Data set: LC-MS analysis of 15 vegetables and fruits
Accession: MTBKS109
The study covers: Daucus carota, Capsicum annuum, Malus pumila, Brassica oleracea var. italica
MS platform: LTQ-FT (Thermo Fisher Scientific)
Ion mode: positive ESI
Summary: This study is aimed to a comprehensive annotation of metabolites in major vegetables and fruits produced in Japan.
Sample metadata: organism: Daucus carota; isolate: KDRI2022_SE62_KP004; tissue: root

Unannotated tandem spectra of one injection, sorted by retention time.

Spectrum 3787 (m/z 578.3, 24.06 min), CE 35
447.6 5
447.0 100

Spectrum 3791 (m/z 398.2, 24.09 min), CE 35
131.9 100

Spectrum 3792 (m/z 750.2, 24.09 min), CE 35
732.1 40
703.9 57
652.4 6
649.0 17
646.0 10
634.4 10
621.3 9
618.9 100
568.9 24
519.2 18
453.0 14
428.3 9

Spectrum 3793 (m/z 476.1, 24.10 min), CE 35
355.0 100
337.1 10
163.0 99
144.9 5

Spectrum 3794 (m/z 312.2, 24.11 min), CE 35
294.2 9
150.0 11
131.9 100

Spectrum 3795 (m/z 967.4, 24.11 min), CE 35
932.1 64
838.0 8
834.2 100
820.6 13

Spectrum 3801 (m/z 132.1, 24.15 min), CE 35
85.9 100

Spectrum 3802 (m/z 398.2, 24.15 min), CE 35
131.9 100

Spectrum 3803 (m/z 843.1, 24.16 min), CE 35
824.9 16
745.1 23
730.3 25
712.1 100
711.0 9
668.0 9
641.2 22
599.2 16
500.1 29
368.2 13
350.7 49

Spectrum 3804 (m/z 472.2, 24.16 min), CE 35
455.4 39
453.5 20
427.7 25
412.9 19
367.4 38
353.9 24
341.0 52
310.1 20
288.1 27
268.9 23
264.2 100
245.9 24
213.2 25
208.8 42

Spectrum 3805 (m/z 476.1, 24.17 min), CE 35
355.0 97
337.0 7
162.9 100
145.0 5

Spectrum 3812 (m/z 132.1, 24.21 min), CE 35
85.8 100

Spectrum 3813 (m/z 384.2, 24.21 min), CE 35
131.9 100

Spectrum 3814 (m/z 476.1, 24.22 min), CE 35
354.9 90
337.1 6
162.9 100
145.0 4

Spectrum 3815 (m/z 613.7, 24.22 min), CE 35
595.2 47
579.2 8
542.0 7
487.2 9
484.1 100
482.2 12
466.0 8
452.2 15
451.2 46
395.2 9
362.1 7
356.2 10
355.1 89
341.5 9

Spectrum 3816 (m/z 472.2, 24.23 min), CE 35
458.2 100
454.8 47
454.2 62
414.7 38
410.0 34
357.2 29
342.1 72
340.1 31
295.0 32
264.0 93
252.0 63
248.0 49
244.2 51
213.1 82

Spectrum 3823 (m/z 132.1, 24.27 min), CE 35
85.8 100

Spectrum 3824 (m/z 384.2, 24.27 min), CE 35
366.1 5
132.0 100

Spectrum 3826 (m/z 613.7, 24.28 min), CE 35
601.4 24
596.1 12
595.3 24
510.7 7
498.3 10
495.2 5
485.0 19
484.2 100
477.0 7
451.2 33
409.3 8
357.2 5
356.2 13
355.1 38

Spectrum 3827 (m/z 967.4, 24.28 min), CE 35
949.3 92
946.7 51
881.6 100

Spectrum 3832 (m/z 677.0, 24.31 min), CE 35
659.2 39
658.4 36
649.8 100
633.1 46
627.6 78
619.2 45
589.8 94
571.0 65
546.1 42
540.3 98
539.3 86
495.1 58
427.5 53
414.5 46

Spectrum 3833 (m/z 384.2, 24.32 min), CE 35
366.2 6
131.9 100

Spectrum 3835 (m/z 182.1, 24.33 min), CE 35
164.9 100
135.9 25

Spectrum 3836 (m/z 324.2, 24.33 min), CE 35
268.1 100

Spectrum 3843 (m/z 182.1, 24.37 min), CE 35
164.9 100
135.9 25

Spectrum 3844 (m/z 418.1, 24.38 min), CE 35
400.2 59
374.2 100
356.1 39
338.2 9
332.2 30
170.1 27
152.0 18
134.0 5

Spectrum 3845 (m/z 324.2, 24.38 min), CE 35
268.1 100

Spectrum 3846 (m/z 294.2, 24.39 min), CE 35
276.1 100
249.0 5

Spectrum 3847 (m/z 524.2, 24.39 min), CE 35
326.9 5
182.0 100
164.9 19

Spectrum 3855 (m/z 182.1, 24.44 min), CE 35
164.9 100
135.9 26

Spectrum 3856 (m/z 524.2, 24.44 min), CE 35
182.0 100
164.9 16

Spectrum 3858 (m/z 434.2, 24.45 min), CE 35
182.0 100
164.9 17
147.0 5
136.0 5

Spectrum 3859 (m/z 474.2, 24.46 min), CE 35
457.0 11
456.2 29
438.7 8
359.1 12
344.1 6
324.8 15
311.8 26
295.2 7
294.2 9
282.1 100
245.1 6
239.9 81
194.1 6
162.8 7

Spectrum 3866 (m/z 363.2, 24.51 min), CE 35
182.0 100
164.9 7

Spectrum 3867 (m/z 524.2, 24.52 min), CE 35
182.0 100
165.0 16

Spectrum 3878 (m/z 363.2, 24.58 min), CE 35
181.9 100
165.0 10
136.0 5

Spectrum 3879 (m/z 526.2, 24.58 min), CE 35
182.0 100
165.0 20

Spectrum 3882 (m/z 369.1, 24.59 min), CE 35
182.0 100
165.0 10
136.0 5

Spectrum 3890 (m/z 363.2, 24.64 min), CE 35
316.1 5
182.0 100
164.9 10
136.0 5

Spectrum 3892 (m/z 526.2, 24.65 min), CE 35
181.9 100
165.0 15

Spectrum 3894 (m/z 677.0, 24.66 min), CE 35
658.5 38
640.2 31
633.2 39
623.2 29
622.2 26
617.6 47
544.7 60
539.2 33
502.3 25
495.3 100
456.1 61
436.2 52
400.4 25
354.9 52

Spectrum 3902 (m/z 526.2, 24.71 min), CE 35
181.9 100
165.0 18

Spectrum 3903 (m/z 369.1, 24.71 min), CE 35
182.0 100
164.9 12
136.0 4

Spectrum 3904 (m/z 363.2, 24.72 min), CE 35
347.1 6
346.3 14
320.1 35
319.2 24
318.2 7
267.7 5
258.7 6
224.9 7
213.0 6
183.0 99
182.0 100
165.9 19
164.9 14

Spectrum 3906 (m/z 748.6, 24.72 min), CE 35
740.3 25
702.1 44
658.1 56
648.4 65
617.5 27
601.3 31
586.1 27
574.4 46
567.1 73
566.1 27
561.3 100
514.2 52
507.2 32
502.2 43

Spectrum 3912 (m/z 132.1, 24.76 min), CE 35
85.8 100

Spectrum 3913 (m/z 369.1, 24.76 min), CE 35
182.0 100
164.9 11
136.0 5

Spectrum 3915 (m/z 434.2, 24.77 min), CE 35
181.9 100
165.0 14
136.0 4

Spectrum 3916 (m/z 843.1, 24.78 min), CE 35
826.6 52
797.2 50
714.1 30
654.2 49
642.3 100
569.6 31
500.4 47
368.2 34
337.2 36

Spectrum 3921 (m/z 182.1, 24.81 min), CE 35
164.9 100
135.9 25

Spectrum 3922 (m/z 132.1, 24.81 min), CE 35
85.9 100

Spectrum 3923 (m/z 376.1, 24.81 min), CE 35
358.1 32
213.9 100
148.0 5

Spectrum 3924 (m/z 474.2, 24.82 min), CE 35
456.1 31
455.2 15
343.0 17
325.0 38
311.9 77
309.2 14
294.1 78
288.9 16
282.1 100
276.3 16
270.7 23
244.1 16
240.2 48
173.1 20

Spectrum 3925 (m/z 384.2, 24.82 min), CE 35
366.1 16
264.0 7
253.1 4
131.9 100

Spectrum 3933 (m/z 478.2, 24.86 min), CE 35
460.2 6
332.1 100
314.2 7

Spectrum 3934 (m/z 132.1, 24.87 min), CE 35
85.9 100

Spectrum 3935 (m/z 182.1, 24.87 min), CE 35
164.9 100
135.9 26

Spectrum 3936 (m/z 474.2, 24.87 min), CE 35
464.9 12
456.1 32
413.5 12
376.2 17
342.9 21
325.0 24
311.9 100
295.0 14
294.1 24
281.9 51
259.0 12
240.1 60
237.1 34
159.8 13

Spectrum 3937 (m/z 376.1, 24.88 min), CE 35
358.2 22
357.4 6
229.1 25
214.0 100
147.9 9

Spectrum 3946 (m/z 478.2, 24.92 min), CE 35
460.2 7
332.1 100
314.2 6
